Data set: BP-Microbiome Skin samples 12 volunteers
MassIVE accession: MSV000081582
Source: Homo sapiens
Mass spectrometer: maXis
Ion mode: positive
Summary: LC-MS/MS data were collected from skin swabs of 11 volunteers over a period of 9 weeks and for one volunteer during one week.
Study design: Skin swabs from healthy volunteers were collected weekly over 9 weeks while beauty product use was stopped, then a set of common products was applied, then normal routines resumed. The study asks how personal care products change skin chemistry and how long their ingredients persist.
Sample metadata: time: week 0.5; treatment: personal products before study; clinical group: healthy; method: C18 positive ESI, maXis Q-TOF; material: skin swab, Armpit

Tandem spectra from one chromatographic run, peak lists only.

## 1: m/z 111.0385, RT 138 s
{"msms": [[98.512,100],[88.022,64],[99.530,53],[88.519,37],[90.526,30],[99.014,27],[87.502,18],[85.399,15],[89.047,11],[91.187,9]]}

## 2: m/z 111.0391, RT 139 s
{"msms": [[98.512,100],[99.528,38],[99.012,35],[107.519,34],[88.020,31],[111.037,25],[87.506,14]]}

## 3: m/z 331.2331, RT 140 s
{"msms": [[331.233,100],[149.062,56],[188.066,44],[315.175,41],[300.194,40],[167.072,39],[113.074,36],[115.081,35],[125.038,35],[173.132,34],[201.128,34],[140.118,33],[187.075,33],[103.040,32],[175.089,31],[226.140,30],[114.053,29],[200.106,28],[143.113,27],[189.089,26],[159.074,26],[182.153,24]]}

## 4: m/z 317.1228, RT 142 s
{"msms": [[209.081,100],[194.059,67],[197.078,65],[87.046,60],[192.075,52],[301.169,47],[99.121,45],[132.101,44],[164.016,43],[185.084,42],[184.071,42],[182.058,41],[97.032,39],[315.187,39],[227.089,37],[281.139,36],[306.972,35],[191.068,33],[299.082,32],[179.028,31],[235.091,30],[255.229,30]]}

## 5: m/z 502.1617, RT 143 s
{"msms": [[502.162,100],[425.211,23],[356.101,21],[465.985,20],[370.075,17],[317.071,17],[123.851,16],[297.129,15],[455.174,15],[433.101,15],[252.025,14],[441.294,14],[492.821,14],[340.953,14],[458.829,13],[486.140,13],[471.101,13],[457.148,12],[206.052,11],[470.165,11],[156.072,10],[186.083,10]]}

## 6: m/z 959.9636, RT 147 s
{"msms": [[959.972,100],[802.859,48],[480.093,43],[674.751,43],[955.340,41],[186.070,40],[542.191,40],[835.989,39],[871.025,38],[411.154,35],[432.477,32],[634.793,32],[957.978,32],[949.469,32],[505.197,30],[789.973,30],[486.828,27],[556.044,27],[330.066,24],[503.996,22],[532.055,22],[591.598,18]]}

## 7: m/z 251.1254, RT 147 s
{"msms": [[251.129,100],[217.103,29],[233.063,25],[232.929,24],[125.096,23],[207.061,21],[178.106,17],[165.100,11]]}

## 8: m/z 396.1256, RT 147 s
{"msms": [[156.076,100],[218.096,57],[157.080,41],[235.021,41],[101.056,40],[394.203,40],[95.058,40],[298.056,40],[379.198,39],[185.160,38],[287.895,37],[116.066,34],[239.136,34],[380.061,33],[136.040,31],[111.083,30],[301.149,28],[394.244,28],[129.109,27],[379.225,24],[285.136,23],[202.085,22]]}

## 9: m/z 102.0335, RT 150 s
{"msms": [[79.018,100],[88.023,81],[97.029,71],[87.996,41]]}

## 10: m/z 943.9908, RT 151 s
{"msms": [[944.001,100],[743.915,21],[409.201,19],[508.083,18],[624.865,18],[291.200,17],[692.883,15],[232.987,14],[691.941,14],[424.998,13],[613.099,12],[759.256,12],[697.842,11],[810.504,11],[309.153,11],[798.247,11],[504.076,11],[409.169,11],[446.992,10],[609.263,10],[692.993,10],[921.367,9]]}

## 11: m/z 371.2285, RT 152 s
{"msms": [[371.232,100],[177.110,74],[89.062,70],[133.085,50],[226.958,37],[139.071,34],[301.211,34],[267.089,32],[225.015,31],[339.142,31],[131.066,30],[283.168,29],[140.069,27],[159.057,27],[221.138,26],[185.033,25],[340.047,25],[236.065,24],[329.044,24],[239.144,21],[289.118,20],[356.867,14]]}

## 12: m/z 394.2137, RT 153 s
{"msms": [[394.209,100],[186.168,38],[144.011,35],[185.161,33],[111.077,29],[250.054,29],[333.168,28],[130.046,28],[209.082,27],[324.871,26],[280.962,24],[377.323,24],[107.996,24],[122.026,23],[156.072,23],[218.083,23],[345.184,22],[201.108,20],[129.100,19],[303.188,18],[167.076,18],[323.100,16]]}

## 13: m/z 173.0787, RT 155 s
{"msms": [[173.079,100],[155.066,66],[129.091,42],[157.082,40],[149.935,32],[85.059,27],[118.060,27],[114.089,21]]}

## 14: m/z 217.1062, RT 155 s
{"msms": [[217.104,100],[154.131,38],[129.055,37],[183.101,37],[199.101,37],[90.053,35],[200.132,35],[133.924,27],[187.107,26],[175.018,22]]}

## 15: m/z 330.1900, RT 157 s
{"msms": [[330.190,100],[149.061,67],[151.076,41],[123.082,36],[247.051,35],[293.140,31],[186.100,29],[161.094,29],[199.145,27],[171.147,26],[295.169,26],[267.232,24],[309.048,22],[97.069,22],[213.077,22],[295.193,22],[85.947,22],[149.026,21],[153.089,20],[253.112,20],[307.056,20],[220.122,18]]}

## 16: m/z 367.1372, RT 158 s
{"msms": [[195.062,100],[191.079,20],[205.096,19],[118.095,18],[309.132,18],[325.133,16],[348.137,16],[101.064,15],[100.049,15],[242.913,15],[321.141,15],[162.021,14],[196.066,14],[367.141,14],[365.173,13],[145.063,13],[195.115,13],[197.066,12],[365.215,12],[137.057,12],[284.958,12],[260.102,11]]}

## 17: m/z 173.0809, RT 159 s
{"msms": [[150.010,100],[155.072,72],[145.087,66],[156.015,64],[85.063,51],[109.058,50],[155.100,28],[127.071,18]]}

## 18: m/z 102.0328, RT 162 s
{"msms": [[88.023,100],[79.018,67],[92.026,53],[97.030,52],[100.030,43]]}

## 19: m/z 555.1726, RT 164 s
{"msms": [[401.111,100],[247.050,46],[229.038,45],[357.121,39],[221.071,38],[203.057,38],[383.098,35],[265.057,31],[313.128,27],[219.109,26],[265.079,25],[384.097,24],[161.056,23],[401.157,23],[227.052,23],[216.053,22],[347.152,22],[387.233,22],[382.989,22],[271.112,22],[297.138,21],[140.043,21]]}

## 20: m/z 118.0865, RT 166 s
{"msms": [[118.085,100],[100.021,17]]}

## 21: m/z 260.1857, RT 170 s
{"msms": [[260.187,100],[201.112,27],[201.145,22],[85.039,20],[203.115,19],[179.073,15],[117.090,13],[201.052,12],[208.132,12],[129.051,10]]}

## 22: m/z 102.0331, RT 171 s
{"msms": [[88.021,100],[84.957,98]]}

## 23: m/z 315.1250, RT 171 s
{"msms": [[137.062,100],[149.062,99],[230.152,74],[163.025,61],[130.048,59],[219.005,57],[268.162,51],[150.061,49],[189.078,49],[160.137,44],[272.877,44],[189.018,43],[273.028,43],[91.948,40],[253.144,39],[286.073,39],[291.024,39],[254.093,36],[198.994,35],[239.138,34],[151.037,33],[271.009,33]]}

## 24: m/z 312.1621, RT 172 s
{"msms": [[239.137,100],[233.062,40],[194.116,37],[251.131,36],[193.159,35],[169.087,34],[292.096,33],[147.076,32],[183.099,32],[166.082,31],[120.078,30],[129.066,30],[246.985,30],[128.108,29],[252.075,27],[294.128,27],[267.905,26],[195.109,24],[275.141,24],[312.165,22],[297.181,21],[266.106,17]]}

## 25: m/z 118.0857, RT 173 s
{"msms": [[118.086,100],[107.146,14]]}

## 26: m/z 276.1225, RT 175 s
{"msms": [[111.080,100],[202.106,12],[112.084,12],[203.038,12],[246.101,11],[269.119,11],[142.017,11],[252.097,10],[116.004,8],[124.009,8],[185.026,7],[97.996,7],[251.115,7],[129.062,7],[93.072,7],[184.067,6],[83.075,6],[178.037,6],[221.045,6],[261.109,6],[210.095,6],[228.097,6]]}

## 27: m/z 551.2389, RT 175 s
{"msms": [[269.118,100],[287.123,79],[295.108,75],[248.979,67],[122.028,66],[267.749,63],[423.180,61],[280.146,60],[246.098,59],[296.109,57],[192.075,54],[313.112,52],[404.194,52],[468.813,52],[296.174,51],[258.153,48],[255.134,47],[354.169,45],[436.239,45],[291.122,44],[203.033,43],[425.178,42]]}

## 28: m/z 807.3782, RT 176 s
{"msms": [[287.124,100],[551.238,81],[269.116,58],[552.241,55],[446.225,47],[446.265,43],[338.150,41],[287.154,34],[193.079,30],[257.155,29],[463.263,28],[98.984,28],[270.080,28],[279.132,28],[549.173,28],[572.149,28],[804.276,28],[336.159,27],[537.285,27],[315.124,26],[423.163,26],[272.106,25]]}

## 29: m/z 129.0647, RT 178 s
{"msms": [[98.512,100],[92.938,67],[111.971,32]]}

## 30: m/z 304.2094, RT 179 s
{"msms": [[304.212,100],[285.183,26],[85.028,23],[145.058,14],[159.079,10],[157.134,9],[125.099,8],[107.969,8],[156.067,8],[175.107,8],[171.074,8],[111.079,8],[245.138,8],[286.184,8],[113.062,7],[268.175,7],[287.352,7],[202.090,7],[86.034,7],[157.092,7],[200.170,7],[188.104,7]]}

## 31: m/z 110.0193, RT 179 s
{"msms": [[98.510,100],[90.526,43],[99.531,39],[99.010,36]]}

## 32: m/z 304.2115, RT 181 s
{"msms": [[304.212,100],[290.137,69],[175.068,53],[159.099,52],[147.117,50],[265.114,49],[195.062,48],[145.044,47],[85.025,44],[162.022,44],[163.111,44],[287.147,39],[284.972,38],[199.190,38],[110.065,35],[286.013,35],[125.095,34],[285.173,34],[270.145,32],[302.205,29],[127.075,29],[137.062,26]]}

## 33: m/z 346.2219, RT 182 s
{"msms": [[346.220,100],[217.044,40],[116.070,37],[154.126,35],[215.177,34],[233.078,34],[182.116,34],[187.148,33],[85.030,30],[344.202,30],[269.136,29],[271.094,28],[300.266,27],[165.085,27],[171.069,25],[167.111,24],[254.109,24],[292.892,23],[278.860,22],[331.020,22],[311.236,19],[311.815,18]]}

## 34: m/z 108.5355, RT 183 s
{"msms": [[98.510,100],[97.514,38],[86.505,35],[87.003,32]]}

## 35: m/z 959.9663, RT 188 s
{"msms": [[959.958,100],[756.208,66],[503.313,56],[275.076,53],[944.599,52],[775.524,50],[846.303,44],[641.226,44],[818.903,43],[368.806,42],[378.064,42],[389.090,42],[393.029,42],[853.176,42],[257.920,38],[575.235,38],[705.008,37],[802.950,37],[576.194,35],[909.555,35],[471.071,34],[591.937,32]]}

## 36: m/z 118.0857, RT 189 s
{"msms": [[118.087,100],[86.407,14]]}

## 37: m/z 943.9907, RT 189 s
{"msms": [[943.986,100],[143.078,39],[319.167,36],[545.116,32],[303.101,31],[849.992,31],[622.969,30],[284.113,30],[504.751,30],[530.241,30],[257.154,27],[348.160,27],[624.995,27],[187.020,26],[219.126,26],[395.251,26],[447.051,24],[807.898,23],[844.021,23],[689.930,21],[720.239,21],[757.510,21]]}

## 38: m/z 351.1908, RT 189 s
{"msms": [[333.187,100],[334.169,81],[162.022,67],[179.047,65],[230.159,63],[155.140,61],[316.159,58],[213.136,54],[297.161,43],[229.185,43],[310.091,40],[195.087,39],[243.152,39],[311.089,38],[95.086,37],[97.102,37],[125.131,36],[137.131,35],[179.081,35],[181.050,35],[116.017,35],[180.141,34]]}

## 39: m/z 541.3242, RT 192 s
{"msms": [[271.165,100],[130.050,56],[147.073,52],[125.094,37],[181.046,30],[254.144,24],[142.123,22],[272.166,20],[507.494,20],[285.163,17],[129.067,17],[259.023,16],[160.185,14],[177.089,14],[130.073,14],[131.084,13],[101.074,13],[163.073,13],[431.151,13],[271.220,13],[509.226,13],[233.084,13]]}

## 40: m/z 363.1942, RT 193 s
{"msms": [[363.195,100],[185.153,61],[116.015,24],[201.097,24],[296.178,23],[151.115,22],[180.034,22],[195.118,19],[249.064,19],[345.192,18],[330.131,18],[225.122,17],[144.009,16],[234.077,16],[179.051,16],[133.081,15],[184.168,15],[244.144,15],[346.159,15],[109.098,15],[167.106,14],[329.120,14]]}

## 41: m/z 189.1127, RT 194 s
{"msms": [[189.114,100],[125.096,41],[118.075,28],[101.100,24],[97.100,20],[143.101,19],[171.102,19],[144.133,16],[165.993,16],[98.106,16],[162.006,16],[113.060,15],[100.037,14],[172.108,13],[121.962,11]]}

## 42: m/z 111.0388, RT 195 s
{"msms": [[98.512,100],[90.527,90],[88.021,55],[108.536,55],[99.531,44],[102.742,41],[99.172,8]]}

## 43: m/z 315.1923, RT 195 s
{"msms": [[149.059,100],[297.186,85],[107.047,79],[185.095,66],[105.037,62],[176.129,62],[281.155,59],[101.070,58],[130.051,58],[161.094,57],[212.908,57],[84.047,56],[162.016,55],[109.100,54],[225.227,53],[281.179,52],[149.094,51],[140.067,48],[145.106,48],[170.088,48],[251.161,48],[133.070,47]]}

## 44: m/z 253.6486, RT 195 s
{"msms": [[162.022,100],[202.134,99],[76.039,45],[186.130,38],[144.013,37],[116.015,36],[167.138,31],[144.102,24],[160.021,22],[87.051,22],[244.157,22],[78.045,21],[145.056,21],[197.128,21],[245.135,20],[123.056,20],[143.090,19],[162.106,19],[103.040,18],[76.019,18],[86.987,18],[85.031,17]]}

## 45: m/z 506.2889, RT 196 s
{"msms": [[506.289,100],[85.030,37],[347.162,32],[261.122,31],[166.988,30],[185.154,30],[144.093,29],[245.192,28],[442.916,28],[301.121,26],[360.161,26],[504.241,25],[299.131,24],[143.082,23],[269.176,23],[177.210,23],[464.086,23],[353.189,21],[405.222,21],[413.119,21],[272.162,20],[497.129,19]]}

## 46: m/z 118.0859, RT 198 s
{"msms": [[118.087,100],[76.026,18]]}

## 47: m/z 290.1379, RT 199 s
{"msms": [[185.173,100],[115.070,50],[109.104,46],[237.156,43],[229.056,42],[261.093,37],[229.143,37],[250.938,36],[231.055,33],[271.068,31],[271.274,27],[274.104,22],[142.926,13],[111.075,7]]}

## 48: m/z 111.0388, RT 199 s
{"msms": [[96.009,100],[99.013,90],[102.029,47],[88.020,28],[92.066,18],[109.033,15]]}

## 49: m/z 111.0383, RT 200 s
{"msms": [[79.018,100],[97.032,55],[107.091,45],[111.037,29]]}

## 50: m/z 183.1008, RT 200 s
{"msms": [[177.982,100],[141.955,78],[148.977,78],[148.999,68],[97.969,60],[84.050,58],[160.971,57],[123.083,48],[159.971,45],[112.958,42],[129.044,39],[183.102,27]]}

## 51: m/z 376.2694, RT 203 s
{"msms": [[376.268,100],[334.177,28],[82.079,27],[252.284,27],[171.004,25],[183.069,25],[307.181,25],[219.049,25],[224.142,25],[135.114,24],[151.071,24],[347.188,24],[95.087,23],[133.086,22],[85.028,21],[107.080,20],[234.020,20],[351.081,20],[292.188,18],[374.262,16],[237.117,15],[144.100,14]]}

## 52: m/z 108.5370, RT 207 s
{"msms": [[98.512,100],[97.513,81],[83.912,47],[99.515,45],[106.524,38],[87.001,28],[100.286,19],[104.181,4]]}

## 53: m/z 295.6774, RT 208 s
{"msms": [[162.022,100],[179.049,100],[116.014,30],[163.114,29],[121.099,28],[294.146,24],[163.028,22],[85.025,20],[170.119,20],[95.103,20],[277.152,18],[95.051,14],[128.954,14],[259.152,14],[119.095,14],[78.017,14],[169.127,13],[244.163,13],[86.041,13],[214.143,13],[265.040,12],[198.165,12]]}

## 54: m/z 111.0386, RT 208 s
{"msms": [[99.532,100],[108.537,70],[98.510,66],[99.011,64],[100.507,57],[109.534,45],[90.523,44],[97.027,41],[100.531,20]]}

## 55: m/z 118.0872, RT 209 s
{"msms": [[118.086,100],[118.114,39],[118.043,26],[116.961,17]]}

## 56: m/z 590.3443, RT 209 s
{"msms": [[590.340,100],[161.102,38],[299.120,36],[423.034,35],[454.034,34],[347.166,32],[555.065,32],[469.269,32],[414.081,31],[533.073,30],[338.169,29],[390.091,29],[428.756,27],[510.124,24],[588.337,23],[370.247,22],[149.058,22],[472.228,22],[291.187,21],[574.396,21],[278.034,20],[446.051,17]]}

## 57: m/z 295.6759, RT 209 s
{"msms": [[162.020,100],[107.083,35],[287.727,35],[283.166,32],[194.998,32],[179.047,30],[150.101,29],[163.025,29],[260.147,29],[185.103,28],[278.900,28],[130.051,27],[259.144,27],[251.174,26],[258.169,25],[187.151,24],[238.152,24],[95.020,24],[157.042,24],[164.009,24],[87.044,23],[147.076,21]]}

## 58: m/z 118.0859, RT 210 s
{"msms": [[118.086,100],[118.367,8]]}

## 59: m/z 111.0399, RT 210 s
{"msms": [[98.512,100],[99.532,74],[97.528,46],[98.532,40],[107.518,39],[90.524,35],[96.010,31],[99.010,31],[108.538,24],[92.952,14]]}

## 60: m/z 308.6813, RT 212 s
{"msms": [[162.021,100],[179.050,46],[85.028,35],[268.163,33],[199.117,33],[238.086,32],[308.682,32],[230.995,32],[300.177,29],[144.014,29],[299.679,28],[133.936,28],[210.167,27],[275.201,27],[133.100,27],[99.078,27],[160.046,27],[198.139,26],[116.032,25],[162.097,25],[107.085,25],[170.123,25]]}

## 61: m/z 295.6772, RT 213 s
{"msms": [[162.023,100],[179.047,51],[144.010,21],[163.111,20],[163.028,20],[180.082,15],[130.087,15],[83.084,15],[105.076,15],[145.104,14],[85.026,14],[152.114,13],[177.035,13],[180.050,13],[198.151,13],[285.146,12],[164.021,12],[177.125,12],[279.153,12],[99.081,12],[156.077,12],[202.051,12]]}

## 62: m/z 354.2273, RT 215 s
{"msms": [[354.228,100],[193.120,19],[211.134,11],[279.199,9],[352.285,8],[298.677,8],[135.116,8],[178.098,8],[165.095,8],[184.068,8],[265.108,8],[338.224,8],[169.086,7],[227.134,7],[279.172,7],[299.141,7],[164.016,7],[308.147,7],[347.188,7],[133.095,6],[195.123,6],[241.014,6]]}

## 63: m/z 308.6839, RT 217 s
{"msms": [[179.050,100],[200.117,66],[172.093,63],[101.058,58],[285.096,56],[176.122,54],[256.186,54],[149.140,52],[162.023,52],[123.120,49],[93.069,48],[211.154,48],[307.157,47],[274.133,44],[267.912,43],[246.936,42],[240.108,41],[267.977,41],[252.208,38],[163.114,36],[277.210,35],[144.009,34]]}
